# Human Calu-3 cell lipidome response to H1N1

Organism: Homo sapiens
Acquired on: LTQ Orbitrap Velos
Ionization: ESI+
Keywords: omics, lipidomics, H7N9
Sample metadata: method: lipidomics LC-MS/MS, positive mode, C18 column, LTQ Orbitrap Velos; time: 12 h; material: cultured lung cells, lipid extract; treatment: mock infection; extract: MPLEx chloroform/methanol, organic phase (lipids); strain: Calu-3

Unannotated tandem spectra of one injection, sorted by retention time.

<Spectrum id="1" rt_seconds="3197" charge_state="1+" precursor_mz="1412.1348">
<mass_to_charge>692.6342 693.6163 694.6200 706.6476 707.6417 718.6293 719.6453 720.6302 732.8036 733.6743 734.7536 875.7439 876.7710 901.7064 902.7668 903.7532 1352.2391 1353.1346</mass_to_charge>
<rel_int>76 83 27 12 13 72 100 28 10 18 4 5 9 6 8 4 8 5</rel_int>
</Spectrum>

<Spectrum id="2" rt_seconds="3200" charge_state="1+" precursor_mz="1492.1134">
<mass_to_charge>717.9592 718.6302 719.6154 720.6805 732.6716 733.6314 734.6628 746.6507 772.6434 773.6118 774.6624 786.6820 787.6627 902.7728 955.6302 956.7249 1432.0997 1433.3428</mass_to_charge>
<rel_int>6 79 100 26 13 14 6 8 58 76 17 9 16 5 6 9 6 5</rel_int>
</Spectrum>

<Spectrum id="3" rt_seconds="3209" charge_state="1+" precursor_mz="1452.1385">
<mass_to_charge>692.6302 693.6046 717.6982 718.6555 719.5890 720.6469 732.6379 733.6116 734.6168 735.6349 748.6600 759.5984 901.6095 902.7358 917.6869 1393.0912</mass_to_charge>
<rel_int>3 2 4 100 10 3 16 5 62 4 13 2 4 3 9 5</rel_int>
</Spectrum>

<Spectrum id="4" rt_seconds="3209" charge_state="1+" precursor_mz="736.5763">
<mass_to_charge>184.0823 185.1076 186.0051 440.3396 479.3815 483.3737 590.7715 611.9825 612.7324 672.3132 681.3812 718.6532 725.3062 736.5861</mass_to_charge>
<rel_int>100 29 7 7 8 3 3 2 16 8 2 3 3 9</rel_int>
</Spectrum>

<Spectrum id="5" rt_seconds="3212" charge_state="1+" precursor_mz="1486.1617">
<mass_to_charge>716.6036 717.9264 718.6237 719.6249 732.6726 742.6140 743.6669 744.6342 766.6125 767.7539 768.6345 769.6067 782.6402 901.7343 951.7096 1427.1885</mass_to_charge>
<rel_int>2 5 94 7 15 7 4 7 4 6 100 6 13 7 7 6</rel_int>
</Spectrum>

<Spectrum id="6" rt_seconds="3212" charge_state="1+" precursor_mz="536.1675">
<mass_to_charge>147.0658 149.0449 167.0555 221.0845 223.0637 225.0428 239.0951 281.0512 299.0617 326.9660 341.0181 344.9768 355.0702 359.0286 415.0372</mass_to_charge>
<rel_int>3 61 16 12 10 6 7 68 100 7 9 31 3 17 34</rel_int>
</Spectrum>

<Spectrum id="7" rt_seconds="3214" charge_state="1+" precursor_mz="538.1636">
<mass_to_charge>149.0447 150.0438 151.0416 167.0552 221.0841 223.0652 281.0508 282.0512 283.0479 299.0614 300.0621 301.0587 344.9758 346.9735 361.0256 415.0358 416.0370 417.0343</mass_to_charge>
<rel_int>90 12 25 19 14 15 59 30 72 87 43 100 13 30 22 13 14 85</rel_int>
</Spectrum>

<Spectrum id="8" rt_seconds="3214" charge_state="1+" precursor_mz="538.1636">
<mass_to_charge>281.0423 282.0630 283.0624 504.4599 505.1561 521.1190</mass_to_charge>
<rel_int>8 4 10 3 34 100</rel_int>
</Spectrum>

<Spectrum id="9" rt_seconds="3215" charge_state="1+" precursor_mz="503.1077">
<mass_to_charge>147.0652 149.0448 167.0552 221.0841 239.0948 281.0509 299.0615 326.9653 341.0176 344.9763 359.0286 415.0362</mass_to_charge>
<rel_int>3 100 25 18 9 50 64 8 10 46 18 23</rel_int>
</Spectrum>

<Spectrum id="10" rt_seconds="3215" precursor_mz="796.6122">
<mass_to_charge>183.9816 185.0078 186.0776 509.4659 540.3618 655.6356 737.4712 753.6287</mass_to_charge>
<rel_int>100 25 11 2 3 2 4 7</rel_int>
</Spectrum>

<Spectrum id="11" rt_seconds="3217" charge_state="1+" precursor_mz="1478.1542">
<mass_to_charge>717.7552 718.6307 732.6713 734.6324 735.6440 736.7664 742.6516 743.6807 744.6498 748.6570 758.6500 759.7108 760.6460 761.6317 774.6675 917.7765 943.7383 1419.2668</mass_to_charge>
<rel_int>4 100 13 38 15 4 14 17 48 7 8 4 72 4 14 5 11 8</rel_int>
</Spectrum>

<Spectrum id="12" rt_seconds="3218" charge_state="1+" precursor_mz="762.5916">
<mass_to_charge>184.0442 185.0424 186.1245 719.6049 762.5966</mass_to_charge>
<rel_int>100 30 10 4 4</rel_int>
</Spectrum>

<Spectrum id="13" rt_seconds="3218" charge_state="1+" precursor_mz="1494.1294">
<mass_to_charge>734.6163 735.5760 748.6526 758.6543 759.6604 760.6240 761.5736 774.6140 917.7538 943.6882 1435.0973</mass_to_charge>
<rel_int>98 5 14 3 4 100 3 14 6 5 7</rel_int>
</Spectrum>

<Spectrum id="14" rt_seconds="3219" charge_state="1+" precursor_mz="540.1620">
<mass_to_charge>149.0448 151.0416 167.0553 281.0517 282.0521 283.0482 284.0482 285.0452 299.0616 300.0625 301.0591 302.0593 303.0565 346.9738 348.9714 417.0344 418.0341 419.0331</mass_to_charge>
<rel_int>65 48 16 22 22 69 22 25 27 28 100 36 46 21 19 22 21 67</rel_int>
</Spectrum>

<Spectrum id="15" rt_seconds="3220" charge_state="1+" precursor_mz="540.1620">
<mass_to_charge>281.1182 283.0614 284.0728 285.1075 506.1954 507.1333 523.1580</mass_to_charge>
<rel_int>2 10 4 5 2 32 100</rel_int>
</Spectrum>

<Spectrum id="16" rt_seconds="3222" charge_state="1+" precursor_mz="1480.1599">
<mass_to_charge>718.6293 719.6530 720.6272 732.6388 733.6573 734.6503 735.6780 744.6647 745.6591 746.7343 760.6792 761.6644 762.6490 774.6868 775.6755 943.6637 944.7133 1420.1533</mass_to_charge>
<rel_int>85 100 16 10 11 19 16 25 33 7 57 68 17 12 13 6 10 10</rel_int>
</Spectrum>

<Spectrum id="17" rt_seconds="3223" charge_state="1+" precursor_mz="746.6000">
<mass_to_charge>184.0185 185.0316 186.0286 386.3329 605.6399 623.6088 703.5215 704.5859</mass_to_charge>
<rel_int>100 28 9 4 5 4 45 3</rel_int>
</Spectrum>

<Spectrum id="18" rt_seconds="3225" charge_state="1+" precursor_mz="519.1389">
<mass_to_charge>149.0447 167.0554 184.0698 221.0842 281.0509 299.0615 344.9764 359.0244 362.1528 401.9662 415.0378 435.9219 444.7900</mass_to_charge>
<rel_int>68 17 5 12 67 100 34 7 4 4 17 3 4</rel_int>
</Spectrum>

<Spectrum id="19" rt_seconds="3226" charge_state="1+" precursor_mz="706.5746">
<mass_to_charge>183.9946 185.0559 266.2392 268.3046 420.3189 552.5300 561.7224 583.6742 663.7198</mass_to_charge>
<rel_int>52 3 100 9 10 3 3 4 3</rel_int>
</Spectrum>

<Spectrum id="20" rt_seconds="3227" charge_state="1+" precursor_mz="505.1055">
<mass_to_charge>149.0447 150.0441 151.0417 167.0555 187.0765 281.0512 282.0541 283.0477 299.0630 300.0598 301.0587 344.9775 345.9771 346.9736 359.0282 361.0258 375.0335 417.0347</mass_to_charge>
<rel_int>100 12 21 25 5 26 14 21 22 14 38 12 14 31 9 13 6 24</rel_int>
</Spectrum>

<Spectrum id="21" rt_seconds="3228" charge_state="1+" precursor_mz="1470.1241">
<mass_to_charge>682.1670 706.6168 707.7985 709.7803 720.8069 733.4850 734.6008 735.6514 736.7404 748.7339 749.7053 750.5327 762.7023 819.5996 892.7670 918.8555 935.8184</mass_to_charge>
<rel_int>3 5 7 5 3 2 69 100 40 20 24 3 4 2 4 9 2</rel_int>
</Spectrum>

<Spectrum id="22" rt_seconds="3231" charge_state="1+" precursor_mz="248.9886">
<mass_to_charge>105.9691 123.0068 151.1023 152.8241 175.8167 201.0379 223.0272 224.0288 225.9127 229.0012 238.9675 239.9665 248.9885</mass_to_charge>
<rel_int>1 2 1 1 1 1 21 1 1 2 8 1 100</rel_int>
</Spectrum>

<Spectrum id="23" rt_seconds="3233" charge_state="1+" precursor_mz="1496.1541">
<mass_to_charge>734.6319 735.6345 736.5950 748.6382 749.6340 750.6683 760.6704 761.6451 762.6599 774.6437 775.6589 776.6704 917.7078 918.7800 943.6943 944.7206 1436.0406 1437.2665</mass_to_charge>
<rel_int>79 86 22 10 12 5 81 100 29 11 12 5 5 4 5 7 7 5</rel_int>
</Spectrum>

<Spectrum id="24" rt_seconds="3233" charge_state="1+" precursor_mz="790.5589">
<mass_to_charge>139.9186 146.9817 184.0733 227.8065 235.1176 262.1051 273.1314 274.1643 347.8085 402.7866 505.3573 554.1372 585.5214 602.6502 607.5047 731.4976 738.0895 763.3277</mass_to_charge>
<rel_int>6 34 100 4 5 5 5 4 5 4 5 5 13 5 37 48 4 5</rel_int>
</Spectrum>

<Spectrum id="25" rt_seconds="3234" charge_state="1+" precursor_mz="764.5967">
<mass_to_charge>124.9999 184.0732 185.0769 186.0776 187.0813</mass_to_charge>
<rel_int>3 100 44 45 10</rel_int>
</Spectrum>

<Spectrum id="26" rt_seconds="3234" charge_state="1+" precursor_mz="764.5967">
<mass_to_charge>184.0924 185.0900 186.1151 187.0780 499.3964 583.4109 623.6582 666.4958 667.6636 705.6239 706.6240 721.6112 746.7079 747.4697</mass_to_charge>
<rel_int>100 61 70 14 7 2 2 3 13 74 4 9 3 3</rel_int>
</Spectrum>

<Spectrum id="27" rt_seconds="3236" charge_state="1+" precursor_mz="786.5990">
<mass_to_charge>184.1194 426.2501 503.8710 506.5780 601.7583 645.4698 663.5028 699.5605 728.5822</mass_to_charge>
<rel_int>100 21 31 22 30 21 25 5 36</rel_int>
</Spectrum>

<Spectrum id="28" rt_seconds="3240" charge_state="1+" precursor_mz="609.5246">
<mass_to_charge>141.0800 145.0266 149.1377 155.0804 177.1445 187.1458 201.1311 271.1989 277.1764 278.1999 279.2794 287.2062 291.3412 305.2292 459.6707 517.7348 549.4369 598.2994</mass_to_charge>
<rel_int>46 26 11 19 43 28 16 54 17 11 100 22 14 78 14 35 33 22</rel_int>
</Spectrum>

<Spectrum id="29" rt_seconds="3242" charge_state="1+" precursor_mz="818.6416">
<mass_to_charge>184.0020 552.4661 633.5135 635.7262 677.5549 720.6050 758.6616 759.6194</mass_to_charge>
<rel_int>100 5 4 7 5 5 16 58</rel_int>
</Spectrum>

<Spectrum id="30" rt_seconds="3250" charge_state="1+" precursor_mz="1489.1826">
<mass_to_charge>718.7220 719.6750 730.6365 744.6694 745.6372 746.7808 758.7789 759.8665 760.6166 770.6841 771.7748 774.7310 785.5867 913.7241 925.7955 927.6954 943.7546 1430.0042</mass_to_charge>
<rel_int>16 18 85 77 90 11 16 24 100 17 17 20 3 3 3 5 8 6</rel_int>
</Spectrum>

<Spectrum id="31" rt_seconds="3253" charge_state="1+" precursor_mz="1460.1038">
<mass_to_charge>691.7887 692.7327 693.5387 706.4669 716.6250 717.6177 718.5325 742.5853 743.6533 745.7097 756.6765 760.7095 761.7091 768.7068 771.4257 830.8718 867.7227 1402.1141</mass_to_charge>
<rel_int>3 4 4 4 6 4 6 4 4 5 3 64 100 9 10 4 7 5</rel_int>
</Spectrum>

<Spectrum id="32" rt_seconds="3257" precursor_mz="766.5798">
<mass_to_charge>184.1076 583.7254 625.6952 668.5869 707.5697</mass_to_charge>
<rel_int>16 5 3 26 100</rel_int>
</Spectrum>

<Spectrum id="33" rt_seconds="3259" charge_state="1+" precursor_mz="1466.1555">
<mass_to_charge>694.8374 706.0797 706.6871 707.5292 760.7513 761.4923 943.7598</mass_to_charge>
<rel_int>15 59 100 5 63 13 11</rel_int>
</Spectrum>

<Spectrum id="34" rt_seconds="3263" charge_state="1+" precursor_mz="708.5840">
<mass_to_charge>184.0732 185.0768 186.0775 267.2868 292.2997</mass_to_charge>
<rel_int>100 25 13 2 13</rel_int>
</Spectrum>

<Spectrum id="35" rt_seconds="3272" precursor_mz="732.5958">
<mass_to_charge>184.0278 289.7071 587.6147 607.5356 608.6620 609.6210</mass_to_charge>
<rel_int>100 3 65 33 66 87</rel_int>
</Spectrum>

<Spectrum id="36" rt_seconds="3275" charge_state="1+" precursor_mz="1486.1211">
<mass_to_charge>706.5985 716.7093 717.7593 718.7219 720.6489 732.6792 742.8680 744.5621 745.2106 756.9982 758.7796 766.8195 768.6846 769.7769 770.7535 782.7046 794.6486 901.0573</mass_to_charge>
<rel_int>9 13 6 51 10 7 9 9 6 5 17 9 100 5 17 25 15 5</rel_int>
</Spectrum>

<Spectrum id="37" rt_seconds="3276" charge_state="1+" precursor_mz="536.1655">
<mass_to_charge>149.0449 167.0554 221.0844 223.0637 225.0428 239.0950 281.0511 299.0617 326.9660 341.0179 344.9767 355.0702 359.0285 415.0369 503.1086</mass_to_charge>
<rel_int>61 16 12 10 4 6 72 100 6 10 27 2 17 40 2</rel_int>
</Spectrum>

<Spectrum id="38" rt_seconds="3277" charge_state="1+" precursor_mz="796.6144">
<mass_to_charge>184.0201 185.0941 186.0743 491.1459 505.5623 524.4218 530.3534 613.5096 614.3618 654.6449 655.6721 698.5426 711.4308 737.5271 738.1506 740.7328 753.7015 796.6211</mass_to_charge>
<rel_int>100 29 8 4 4 4 3 3 3 12 27 2 3 9 3 2 2 19</rel_int>
</Spectrum>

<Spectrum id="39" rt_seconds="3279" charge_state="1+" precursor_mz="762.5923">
<mass_to_charge>184.0741 185.0280 186.0543 378.2881 385.3917 744.6016</mass_to_charge>
<rel_int>100 29 12 12 3 2</rel_int>
</Spectrum>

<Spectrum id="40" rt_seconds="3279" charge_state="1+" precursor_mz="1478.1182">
<mass_to_charge>692.6528 693.7109 718.6152 719.7207 732.6510 734.7550 744.6650 760.6292 761.7001 774.6681 775.7759 786.6819 787.6874 800.6602 943.6541 944.6396 1419.1624 1420.3223</mass_to_charge>
<rel_int>22 8 100 45 8 4 10 55 27 7 9 9 9 4 6 6 7 6</rel_int>
</Spectrum>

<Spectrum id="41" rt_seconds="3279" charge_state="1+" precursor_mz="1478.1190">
<mass_to_charge>692.6648 706.7021 718.5847 719.7070 732.7268 734.5289 744.7195 746.7822 760.7869 761.6271 774.6389 786.7055 787.6194 800.6832 901.7841 943.7706 1419.3264</mass_to_charge>
<rel_int>23 3 100 4 13 3 10 2 73 5 11 24 2 4 4 13 5</rel_int>
</Spectrum>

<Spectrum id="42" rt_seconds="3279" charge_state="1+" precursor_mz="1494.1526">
<mass_to_charge>706.7019 707.6776 708.6761 732.6750 733.7035 734.6218 746.7031 748.4673 760.6354 761.6069 774.6661 786.6776 787.6557 801.7410 943.6249 970.9004 1434.3055 1435.2816</mass_to_charge>
<rel_int>20 29 6 19 25 84 6 14 100 23 14 18 30 5 9 6 6 6</rel_int>
</Spectrum>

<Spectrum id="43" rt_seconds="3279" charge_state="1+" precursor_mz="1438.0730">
<mass_to_charge>124.9971 184.0730 249.8117 252.7871 280.0278 453.1479 578.5165 579.5334 692.2589 719.2224 993.0814 1041.6659 1043.0330 1100.4274 1105.1871 1168.6283 1263.2598 1297.5406</mass_to_charge>
<rel_int>5 100 5 4 5 4 11 6 5 5 4 6 5 5 5 5 7 21</rel_int>
</Spectrum>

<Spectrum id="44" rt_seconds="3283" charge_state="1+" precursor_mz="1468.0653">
<mass_to_charge>706.5988 707.6559 718.6525 721.8082 733.0155 734.3644 760.6284 761.6788 762.6387 775.0893 775.7643 776.6926 890.7408 917.6288 943.8219 944.7656 1408.3644 1451.0247</mass_to_charge>
<rel_int>100 97 6 6 6 7 45 70 7 15 8 6 7 9 20 17 11 4</rel_int>
</Spectrum>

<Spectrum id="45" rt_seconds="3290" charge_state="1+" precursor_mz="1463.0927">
<mass_to_charge>577.6285 578.7342 603.6017 604.5046 692.5087 706.6608 718.6056 719.6591 732.6331 733.6982 744.7291 745.6877 758.7627 759.8145 760.9160 770.6802 915.7860 943.9170</mass_to_charge>
<rel_int>27 29 28 28 16 10 100 30 18 19 92 67 21 10 11 7 8 16</rel_int>
</Spectrum>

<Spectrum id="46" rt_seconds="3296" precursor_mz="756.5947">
<mass_to_charge>184.0569 472.3459 473.4332 490.3499 573.7762 610.6182 611.7074 632.5289 633.6149 658.6119 697.4904 713.4635 738.1084</mass_to_charge>
<rel_int>59 6 4 5 9 9 3 17 100 8 32 30 7</rel_int>
</Spectrum>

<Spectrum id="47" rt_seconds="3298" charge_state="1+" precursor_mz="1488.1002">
<mass_to_charge>138.9572 184.0731 279.2392 293.1636 384.9843 603.5341 648.6469 660.8774 820.3126 1100.5443 1262.3846 1262.8973 1268.3964 1297.0641 1304.7797 1318.5488 1432.7887 1478.9906</mass_to_charge>
<rel_int>5 79 6 6 6 100 6 6 6 6 6 15 11 13 7 6 6 6</rel_int>
</Spectrum>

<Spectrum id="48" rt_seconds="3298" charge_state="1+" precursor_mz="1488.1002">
<mass_to_charge>578.5596 603.6227 604.5349 718.6205 719.7863 732.8264 742.6731 744.6979 758.6364 768.9268 770.7755 771.9896 803.6764 868.6289 875.4733 878.5466 952.9585 1317.8806</mass_to_charge>
<rel_int>4 100 7 23 5 4 5 75 11 5 20 6 4 5 5 6 4 4</rel_int>
</Spectrum>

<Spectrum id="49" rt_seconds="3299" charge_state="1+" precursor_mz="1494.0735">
<mass_to_charge>708.6924 732.5743 733.8126 734.7035 735.6209 736.6483 744.6208 748.4191 749.7679 760.6635 761.7061 762.6281 774.7094 775.7846 787.5925 944.6680 1436.2694 1437.0760</mass_to_charge>
<rel_int>13 8 22 76 86 14 6 17 18 100 90 22 16 12 9 9 15 6</rel_int>
</Spectrum>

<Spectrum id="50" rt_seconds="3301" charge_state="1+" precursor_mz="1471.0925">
<mass_to_charge>364.3044 390.3938 579.8154 580.6396 585.7248 586.5915 603.6277 604.6615 605.4482 710.6589 727.0549 727.7831 734.8118 736.7254 744.7476 745.7325 761.6851 967.9182</mass_to_charge>
<rel_int>50 11 8 6 15 11 79 100 3 3 39 28 10 7 91 31 8 43</rel_int>
</Spectrum>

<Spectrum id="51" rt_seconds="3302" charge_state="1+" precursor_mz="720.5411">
<mass_to_charge>184.0432 185.0155 186.0956 577.5941 578.5925 579.5952</mass_to_charge>
<rel_int>57 13 4 9 14 100</rel_int>
</Spectrum>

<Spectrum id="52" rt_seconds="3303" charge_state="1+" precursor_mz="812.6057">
<mass_to_charge>184.0109 185.1258 208.0547 605.7234 627.7170 630.7054 631.7191 632.7441 633.8822 634.7540 648.6887 649.7858 650.6829 689.6248 714.6699 725.5441 753.6177 794.7875</mass_to_charge>
<rel_int>100 28 10 12 12 15 26 81 8 6 9 7 53 5 9 14 7 7</rel_int>
</Spectrum>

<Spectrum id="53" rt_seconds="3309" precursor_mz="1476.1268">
<mass_to_charge>689.6955 690.6193 716.6979 717.8558 718.7596 719.4973 732.8906 744.6345 746.8281 757.7581 760.7225 768.6310 770.7426 802.8767 898.5082 915.6910 927.6398 1415.7543</mass_to_charge>
<rel_int>20 56 51 30 34 26 83 100 26 33 22 20 63 35 25 24 20 26</rel_int>
</Spectrum>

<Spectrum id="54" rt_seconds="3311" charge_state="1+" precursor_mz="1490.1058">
<mass_to_charge>603.6072 604.5812 605.5839 704.6156 718.6183 719.6915 730.6660 733.8417 744.0026 744.6270 745.6121 746.6071 758.6452 760.7620 770.7067 771.6311 786.7479 1431.0229</mass_to_charge>
<rel_int>62 100 40 4 3 3 6 3 3 46 71 40 4 8 4 4 5 2</rel_int>
</Spectrum>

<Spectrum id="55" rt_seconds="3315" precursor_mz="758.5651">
<mass_to_charge>184.0228 292.3131 318.3240 320.3821 446.3542 476.4560 479.3593 496.4495 634.7601 648.6866 661.6818 699.5806</mass_to_charge>
<rel_int>100 27 4 8 7 4 7 3 11 3 5 3</rel_int>
</Spectrum>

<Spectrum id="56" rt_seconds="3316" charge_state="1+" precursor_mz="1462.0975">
<mass_to_charge>577.5365 603.6311 692.2330 692.8559 706.4894 716.9425 718.6948 719.3643 730.6461 732.8101 744.5760 746.7911 757.7075 770.5864 817.8096 872.4662 927.7350 1403.3026</mass_to_charge>
<rel_int>3 7 12 8 3 7 75 5 10 16 100 27 3 15 3 7 18 7</rel_int>
</Spectrum>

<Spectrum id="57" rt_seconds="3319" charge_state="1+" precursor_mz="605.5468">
<mass_to_charge>135.0207 137.0896 149.0710 151.1472 165.1376 247.2046 248.2752 249.1884 265.2116 266.2148 267.2263 321.2542 322.2820 323.2980 529.6301 530.5602 531.5782 549.6215</mass_to_charge>
<rel_int>9 5 8 5 4 17 12 6 100 65 36 17 16 8 3 11 16 6</rel_int>
</Spectrum>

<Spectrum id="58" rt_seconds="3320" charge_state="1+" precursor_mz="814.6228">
<mass_to_charge>184.0775 185.0702 186.1393 186.9091 373.3101 475.9756 529.4606 534.5602 538.7528 629.7925 656.5980 673.6227 691.6625 695.6099 714.6476 755.5519 771.4731 773.5891</mass_to_charge>
<rel_int>100 23 8 2 3 4 3 3 3 3 3 8 8 3 2 8 3 3</rel_int>
</Spectrum>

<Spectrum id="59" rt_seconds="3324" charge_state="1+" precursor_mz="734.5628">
<mass_to_charge>184.1057 184.9875 186.1320 294.0114 590.0065 609.5499 610.6077</mass_to_charge>
<rel_int>100 13 8 2 2 2 7</rel_int>
</Spectrum>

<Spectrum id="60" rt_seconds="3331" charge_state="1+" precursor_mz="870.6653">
<mass_to_charge>184.0437 465.5096 504.0081 577.3598 588.5479 591.7945 618.2450 708.6670 768.3292 809.4624 810.5619 811.7196 842.7231 851.9706 852.9578</mass_to_charge>
<rel_int>27 6 15 14 7 16 17 8 17 23 100 19 22 18 5</rel_int>
</Spectrum>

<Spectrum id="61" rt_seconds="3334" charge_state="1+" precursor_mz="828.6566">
<mass_to_charge>183.9709 296.1362 399.1876 487.1930 488.4256 490.2663 492.2830 544.4650 576.1802 613.8585 643.5782 687.6312 731.1948 741.6217 758.2782 769.6071 801.3120 802.2538</mass_to_charge>
<rel_int>100 13 16 21 26 12 36 21 26 16 22 20 16 34 15 65 62 30</rel_int>
</Spectrum>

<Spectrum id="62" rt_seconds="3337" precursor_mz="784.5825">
<mass_to_charge>184.1147 184.7870 446.1941 579.9281 600.5587 601.5741 603.8093 606.3995 657.5541 660.6252 725.6227 760.7051 764.3635</mass_to_charge>
<rel_int>100 3 2 10 3 16 8 8 8 7 59 8 6</rel_int>
</Spectrum>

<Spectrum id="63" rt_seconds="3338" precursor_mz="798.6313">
<mass_to_charge>183.9966 185.0460 186.1278 489.1964 502.3759 615.6946 657.7273 670.2103 676.0322 739.4348 755.6254 776.6217</mass_to_charge>
<rel_int>100 21 11 2 5 5 10 5 4 60 29 3</rel_int>
</Spectrum>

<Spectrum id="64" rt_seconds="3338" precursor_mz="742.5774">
<mass_to_charge>184.0965 404.3889 492.2994 645.7494 678.8019 683.5858 684.7976 707.6963</mass_to_charge>
<rel_int>100 13 12 19 20 27 9 10</rel_int>
</Spectrum>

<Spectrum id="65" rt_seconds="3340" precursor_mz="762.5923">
<mass_to_charge>184.0274 185.0294 186.0711</mass_to_charge>
<rel_int>100 28 12</rel_int>
</Spectrum>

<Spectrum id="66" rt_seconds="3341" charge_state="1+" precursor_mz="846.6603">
<mass_to_charge>184.0709 378.2690 456.0937 532.4215 563.4403 576.6385 592.3070 602.9072 663.6456 705.7953 736.3816 772.8890 787.1019 787.7161 790.7509 804.2151 828.7253 829.6705</mass_to_charge>
<rel_int>100 6 3 4 4 3 4 4 7 5 5 4 5 11 5 5 5 3</rel_int>
</Spectrum>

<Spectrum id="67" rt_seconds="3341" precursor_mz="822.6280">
<mass_to_charge>184.0356 185.0351 186.1035 283.2672 311.2441 504.5989 510.6113 554.5353 556.2926 585.7817 639.5798 640.5010 681.5167 682.9624 763.5558</mass_to_charge>
<rel_int>100 33 6 6 3 2 3 2 3 3 28 3 15 2 14</rel_int>
</Spectrum>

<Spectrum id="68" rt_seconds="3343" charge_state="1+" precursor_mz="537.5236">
<mass_to_charge>95.0858 97.1014 109.1014 123.1171 239.2371 281.2955 282.2792 297.2787 299.3059 537.5260</mass_to_charge>
<rel_int>5 2 3 2 4 30 100 3 47 13</rel_int>
</Spectrum>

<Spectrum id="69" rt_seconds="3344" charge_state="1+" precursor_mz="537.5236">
<mass_to_charge>125.1302 127.1240 137.0353 141.0588 155.1840 169.2014 183.1695 225.2122 239.2014 259.8700 263.2720 281.2523 297.3696</mass_to_charge>
<rel_int>9 11 4 8 23 17 9 28 7 2 20 100 22</rel_int>
</Spectrum>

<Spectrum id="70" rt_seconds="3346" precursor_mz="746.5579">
<mass_to_charge>184.0256 185.0113 186.1324 371.3226 452.3623 482.4846 483.4700 491.3400 537.1382 649.5128</mass_to_charge>
<rel_int>100 14 6 2 3 2 3 4 2 14</rel_int>
</Spectrum>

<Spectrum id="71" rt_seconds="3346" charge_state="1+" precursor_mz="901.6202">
<mass_to_charge>184.0730 264.2683 739.5695 740.5728 901.6228</mass_to_charge>
<rel_int>2 1 14 2 100</rel_int>
</Spectrum>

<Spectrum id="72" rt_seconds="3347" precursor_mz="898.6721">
<mass_to_charge>184.1390 291.8477 479.0790 504.4578 509.3280 587.6129 588.5037 600.7220 630.5948 812.4619 826.8043 835.8212 838.5333 880.7678</mass_to_charge>
<rel_int>23 33 35 72 26 17 19 24 23 20 43 15 9 100</rel_int>
</Spectrum>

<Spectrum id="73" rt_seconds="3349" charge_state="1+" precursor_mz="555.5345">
<mass_to_charge>149.1948 312.3252 499.3983 500.3442 537.5986</mass_to_charge>
<rel_int>3 2 7 3 100</rel_int>
</Spectrum>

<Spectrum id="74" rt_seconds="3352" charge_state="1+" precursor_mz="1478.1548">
<mass_to_charge>692.7150 718.6157 719.6735 732.6296 733.6223 734.5967 744.6259 745.6852 746.5834 758.6073 759.6454 760.6309 774.7357 901.7156 943.6776 1418.3186 1419.2144</mass_to_charge>
<rel_int>6 100 11 24 13 12 12 8 6 17 16 98 17 4 13 2 6</rel_int>
</Spectrum>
